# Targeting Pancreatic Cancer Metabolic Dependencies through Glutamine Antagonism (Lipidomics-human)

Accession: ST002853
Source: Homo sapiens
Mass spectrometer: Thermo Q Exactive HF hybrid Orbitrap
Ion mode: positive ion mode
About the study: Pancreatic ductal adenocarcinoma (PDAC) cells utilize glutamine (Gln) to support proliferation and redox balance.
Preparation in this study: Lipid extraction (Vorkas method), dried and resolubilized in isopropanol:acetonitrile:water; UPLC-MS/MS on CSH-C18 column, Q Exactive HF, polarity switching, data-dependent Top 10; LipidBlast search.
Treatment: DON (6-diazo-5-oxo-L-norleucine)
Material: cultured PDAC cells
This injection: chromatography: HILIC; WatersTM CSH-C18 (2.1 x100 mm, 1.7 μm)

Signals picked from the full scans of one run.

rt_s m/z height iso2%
549 184.108 3.5e4 -
549 334.104 3.4e4 -
549 77.736 3.0e4 -
550 115.775 1.8e5 -
550 116.368 1.3e5 -
550 485.955 1.2e5 -
550 121.443 1.1e5 -
550 77.774 8.7e4 -
550 83.061 5.8e4 -
550 77.776 4.7e4 -
550 121.521 4.3e4 -
550 265.144 4.2e4 -
550 77.767 4.0e4 -
550 386.159 3.2e4 -
550 77.779 2.7e4 -
552 77.763 2.0e5 -
552 77.729 1.3e5 -
552 77.774 1.2e5 -
552 121.444 1.1e5 -
552 116.022 7.6e4 -
552 68.050 6.6e4 -
552 77.752 5.5e4 -
552 203.139 5.4e4 -
552 543.157 5.3e4 -
552 77.757 3.8e4 -
552 77.786 3.5e4 -
552 77.798 3.4e4 -
552 116.159 3.2e4 -
552 328.160 3.1e4 -
552 224.058 3.1e4 -
552 82.052 2.9e4 -
553 121.468 1.9e5 -
553 121.489 1.5e5 -
553 79.042 1.0e5 -
553 77.765 9.6e4 -
553 77.765 8.3e4 -
553 77.766 7.4e4 -
553 174.160 6.5e4 -
553 71.073 6.5e4 -
553 384.143 6.4e4 -
553 231.134 6.2e4 -
553 121.499 5.5e4 -
553 77.731 5.3e4 -
553 323.038 5.3e4 -
553 116.456 4.8e4 -
553 294.129 4.6e4 -
553 77.746 4.5e4 -
553 121.517 4.3e4 -
553 244.094 3.7e4 -
553 93.480 3.5e4 -
553 121.474 3.3e4 -
553 121.526 3.1e4 -
553 121.454 2.8e4 -
553 86.970 2.7e4 -
553 121.576 2.7e4 -
554 77.741 2.0e5 -
554 160.035 1.5e5 -
554 77.730 1.4e5 -
554 116.367 9.2e4 -
554 115.776 8.7e4 -
554 219.019 8.6e4 -
554 74.073 8.6e4 -
554 310.107 8.2e4 -
554 77.719 8.1e4 -
554 261.144 8.1e4 -
554 157.097 7.1e4 -
554 400.145 7.0e4 -
554 77.769 6.4e4 -
554 485.777 5.5e4 -
554 121.523 5.3e4 -
554 171.959 4.5e4 -
554 121.471 4.4e4 -
554 316.120 4.2e4 -
554 77.787 4.0e4 -
554 130.186 3.8e4 -
554 121.554 3.6e4 -
554 221.017 3.4e4 -
554 154.027 3.1e4 -
554 330.140 3.0e4 -
554 77.757 2.9e4 -
554 77.783 2.9e4 -
554 269.080 2.8e4 -
554 406.125 2.6e4 -
554 390.157 2.6e4 -
554 98.985 2.5e4 -
556 77.764 2.0e5 -
556 77.742 1.8e5 -
556 121.488 1.6e5 -
556 236.070 1.5e5 -
556 115.798 1.2e5 -
556 121.533 1.2e5 -
556 327.158 1.1e5 -
556 116.345 1.1e5 -
556 125.071 9.7e4 -
556 368.166 5.6e4 -
556 77.753 5.2e4 -
556 144.066 4.3e4 -
556 172.133 4.2e4 -
556 216.033 2.5e4 -
556 215.979 2.4e4 -
